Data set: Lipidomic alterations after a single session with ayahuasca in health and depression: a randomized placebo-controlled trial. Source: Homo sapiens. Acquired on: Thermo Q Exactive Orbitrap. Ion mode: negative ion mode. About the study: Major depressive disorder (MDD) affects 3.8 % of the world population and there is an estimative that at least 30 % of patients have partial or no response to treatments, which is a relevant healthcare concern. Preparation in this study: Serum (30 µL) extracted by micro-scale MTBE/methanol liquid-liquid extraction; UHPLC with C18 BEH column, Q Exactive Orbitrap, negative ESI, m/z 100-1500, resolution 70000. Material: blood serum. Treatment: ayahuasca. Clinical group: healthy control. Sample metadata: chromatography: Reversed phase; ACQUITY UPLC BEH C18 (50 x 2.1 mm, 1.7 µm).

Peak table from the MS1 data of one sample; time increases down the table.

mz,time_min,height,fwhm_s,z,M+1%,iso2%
306.027,10.27,1.8e5,9,-,-,-
470.288,10.28,4.5e5,4,-,-,-
217.013,10.28,4.2e5,26,-,-,-
257.140,10.29,2.7e5,27,-,-,-
156.998,10.29,2.3e5,6,-,-,-
354.014,10.29,1.9e5,9,-,-,-
257.103,10.29,1.7e5,6,-,-,-
378.059,10.29,1.4e5,4,-,-,-
437.276,10.31,2.5e5,29,-,-,-
199.045,10.31,2.3e5,22,-,-,-
101.061,10.31,2.1e5,7,-,-,-
639.264,10.31,1.6e5,5,-,-,-
375.166,10.31,1.5e5,4,-,-,-
423.421,10.32,4.7e5,24,-,-,-
284.030,10.32,3.5e5,20,-,-,-
355.011,10.32,3.4e5,68,-,-,-
650.799,10.32,2.1e5,6,-,-,-
619.350,10.32,1.5e5,8,-,-,-
216.004,10.33,2.4e5,8,-,-,-
597.217,10.33,1.9e5,8,-,-,-
345.156,10.33,1.9e5,11,-,-,-
200.174,10.33,1.9e5,5,-,-,-
224.023,10.33,1.8e5,15,-,-,-
245.103,10.34,2.5e5,16,-,-,-
283.192,10.34,2.3e5,7,-,-,-
287.911,10.34,2.1e5,9,-,-,-
360.017,10.34,1.9e5,9,-,-,-
475.255,10.34,1.8e5,10,-,-,-
215.010,10.34,1.6e5,11,-,-,-
328.959,10.35,3.0e5,18,-,-,-
449.098,10.35,2.9e5,21,-,-,-
445.244,10.35,2.3e5,30,-,-,-
209.969,10.35,2.2e5,4,-,-,-
507.478,10.35,2.0e5,18,-,-,-
535.386,10.36,4.0e5,38,1,47,-
618.324,10.36,3.2e5,25,-,-,-
216.917,10.36,2.3e5,25,-,-,-
269.013,10.36,2.1e5,16,-,-,-
465.264,10.36,1.8e5,6,-,-,-
765.341,10.38,3.9e5,29,-,-,-
420.917,10.38,2.4e5,6,-,-,-
537.677,10.38,1.7e5,7,-,-,-
973.783,10.39,3.3e5,4,-,-,-
494.828,10.39,1.7e5,9,-,-,-
592.575,10.40,4.8e5,16,-,-,-
616.271,10.40,4.3e5,18,-,-,-
372.886,10.40,3.4e5,43,-,-,-
369.301,10.40,3.1e5,14,-,-,-
200.945,10.40,2.9e5,24,-,-,-
377.004,10.40,2.1e5,5,-,-,-
343.176,10.40,1.9e5,30,-,-,-
768.316,10.41,3.8e5,13,-,-,-
256.946,10.41,3.7e5,45,-,-,-
471.282,10.41,2.9e5,4,-,-,-
228.045,10.41,2.7e5,19,-,-,-
314.873,10.41,2.5e5,14,-,-,-
174.992,10.41,2.5e5,39,-,-,-
341.196,10.41,1.9e5,19,-,-,-
178.978,10.41,1.7e5,7,-,-,-
196.994,10.42,4.7e5,38,-,-,-
375.294,10.42,2.9e5,43,-,-,-
304.964,10.42,2.9e5,9,-,-,-
435.861,10.42,2.7e5,7,-,-,-
437.026,10.42,2.5e5,6,-,-,-
418.955,10.42,2.4e5,18,-,-,-
465.574,10.42,1.9e5,16,-,-,-
238.990,10.44,4.8e5,41,-,-,-
203.991,10.44,3.8e5,40,-,-,-
306.027,10.44,3.2e5,4,-,-,-
661.613,10.44,2.9e5,6,-,-,-
316.924,10.44,2.8e5,33,-,-,-
766.342,10.44,2.4e5,24,-,-,-
300.912,10.44,2.2e5,16,-,-,-
825.308,10.44,1.8e5,12,-,-,-
465.280,10.45,5.0e5,16,-,-,-
332.884,10.45,3.3e5,16,-,-,-
759.566,10.45,3.1e5,5,-,-,-
547.295,10.45,3.0e5,5,-,-,-
416.942,10.45,2.4e5,7,-,-,-
403.197,10.45,2.2e5,6,-,-,-
465.040,10.45,1.9e5,16,-,-,-
371.207,10.45,1.8e5,6,-,-,-
625.234,10.45,1.6e5,5,-,-,-
661.347,10.46,4.9e5,14,-,-,-
312.899,10.46,4.2e5,35,-,-,-
547.261,10.46,4.0e5,26,-,-,-
635.325,10.46,3.9e5,13,-,-,-
711.343,10.46,3.9e5,14,-,-,-
593.318,10.46,3.6e5,19,-,-,-
769.316,10.46,3.4e5,14,-,-,-
156.001,10.46,3.2e5,50,-,-,-
733.566,10.46,3.1e5,18,-,-,-
253.217,10.46,3.0e5,37,-,-,-
689.309,10.46,2.8e5,14,-,-,-
727.283,10.46,2.7e5,11,-,-,-
719.655,10.46,2.6e5,4,-,-,-
268.902,10.46,2.5e5,17,-,-,-
287.114,10.46,2.0e5,8,-,-,-
468.837,10.47,2.8e5,16,-,-,-
376.891,10.47,2.7e5,16,-,-,-
157.051,10.47,2.5e5,16,-,-,-
537.014,10.47,2.3e5,15,-,-,-
378.985,10.47,2.1e5,9,-,-,-
603.251,10.48,4.7e5,21,-,-,-
676.293,10.48,3.9e5,25,-,-,-
397.931,10.48,3.0e5,18,-,-,-
254.907,10.48,3.0e5,23,-,-,-
330.947,10.48,2.7e5,17,-,-,-
500.917,10.48,2.6e5,11,-,-,-
389.181,10.48,2.4e5,6,-,-,-
675.347,10.48,2.4e5,6,-,-,-
474.908,10.48,2.1e5,6,-,-,-
375.894,10.50,4.5e5,16,-,-,-
550.840,10.50,4.1e5,16,-,-,-
428.915,10.50,3.9e5,48,-,-,-
299.149,10.50,3.5e5,5,-,-,-
663.630,10.50,3.4e5,13,-,-,-
354.926,10.50,2.8e5,20,-,-,-
185.082,10.50,2.6e5,70,-,-,-
150.002,10.50,2.4e5,8,-,-,-
478.934,10.51,4.1e5,47,-,-,-
314.916,10.51,4.0e5,30,-,-,-
421.300,10.51,3.2e5,13,-,-,-
338.913,10.51,3.1e5,26,-,-,-
572.823,10.51,3.0e5,16,-,-,-
241.145,10.51,2.6e5,6,-,-,-
245.103,10.51,2.5e5,6,-,-,-
293.891,10.52,5.0e5,38,-,-,-
445.258,10.52,4.2e5,36,-,-,-
156.944,10.52,3.9e5,28,-,-,-
328.885,10.52,3.0e5,38,-,-,-
217.088,10.52,2.7e5,62,-,-,-
217.108,10.52,2.5e5,17,-,-,-
688.311,10.53,4.2e5,30,-,-,-
255.949,10.53,4.1e5,40,-,-,-
598.351,10.53,3.8e5,17,-,-,-
472.917,10.53,3.3e5,30,-,-,-
605.464,10.53,2.4e5,3,-,-,-
252.979,10.53,2.0e5,6,-,-,-
408.870,10.54,4.4e5,31,-,-,-
491.245,10.54,3.7e5,19,-,-,-
689.558,10.54,3.6e5,43,-,-,-
534.821,10.54,2.9e5,11,-,-,-
490.820,10.54,2.4e5,5,-,-,-
209.004,10.55,3.4e5,38,-,-,-
650.799,10.55,2.4e5,7,-,-,-
537.679,10.55,2.3e5,6,-,-,-
294.888,10.57,4.1e5,35,-,-,-
621.207,10.57,3.5e5,34,-,-,-
563.278,10.57,3.4e5,11,-,-,-
314.980,10.57,3.3e5,28,-,-,-
496.890,10.57,3.0e5,8,-,-,-
435.861,10.57,2.6e5,6,-,-,-
183.103,10.57,2.3e5,6,-,-,-
719.656,10.57,1.8e5,4,-,-,-
621.474,10.58,4.3e5,13,-,-,-
639.265,10.58,3.9e5,23,-,-,-
373.010,10.58,3.4e5,35,-,-,-
597.217,10.58,3.0e5,10,-,-,-
483.002,10.58,2.9e5,18,-,-,-
216.989,10.58,2.9e5,32,-,-,-
661.525,10.58,2.8e5,10,-,-,-
407.283,10.58,2.8e5,33,-,-,-
371.208,10.58,2.7e5,6,-,-,-
452.456,10.58,2.4e5,8,-,-,-
561.326,10.58,2.1e5,14,-,-,-
592.921,10.59,2.8e5,19,-,-,-
402.000,10.59,2.5e5,14,-,-,-
625.288,10.59,2.3e5,8,-,-,-
416.976,10.60,4.8e5,38,-,-,-
291.008,10.60,4.8e5,30,-,-,-
494.899,10.60,4.8e5,35,-,-,-
350.850,10.60,3.8e5,31,-,-,-
621.002,10.60,2.9e5,7,-,-,-
287.912,10.60,2.7e5,10,-,-,-
209.934,10.60,2.2e5,4,-,-,-
497.316,10.60,1.9e5,6,-,-,-
313.931,10.60,1.8e5,6,-,-,-
483.263,10.61,4.9e5,33,-,-,-
141.011,10.61,4.9e5,25,-,-,-
315.927,10.61,3.9e5,42,-,-,-
235.954,10.61,2.5e5,28,-,-,-
319.996,10.61,2.0e5,4,-,-,-
725.284,10.62,4.6e5,13,-,-,-
630.342,10.62,4.5e5,12,-,-,-
750.304,10.62,4.2e5,25,-,-,-
412.951,10.62,4.2e5,38,-,-,-
567.378,10.62,4.0e5,18,-,-,-
693.339,10.62,3.6e5,25,-,-,-
442.980,10.62,3.5e5,45,-,-,-
290.884,10.62,3.4e5,26,-,-,-
328.959,10.62,3.4e5,19,-,-,-
469.311,10.62,3.0e5,16,-,-,-
216.918,10.62,3.0e5,72,-,-,-
271.228,10.62,2.9e5,5,-,-,-
217.108,10.62,2.9e5,5,-,-,-
375.166,10.62,2.5e5,4,-,-,-
140.972,10.62,2.5e5,64,-,-,-
224.993,10.62,2.1e5,12,-,-,-
926.633,10.62,2.0e5,7,-,-,-
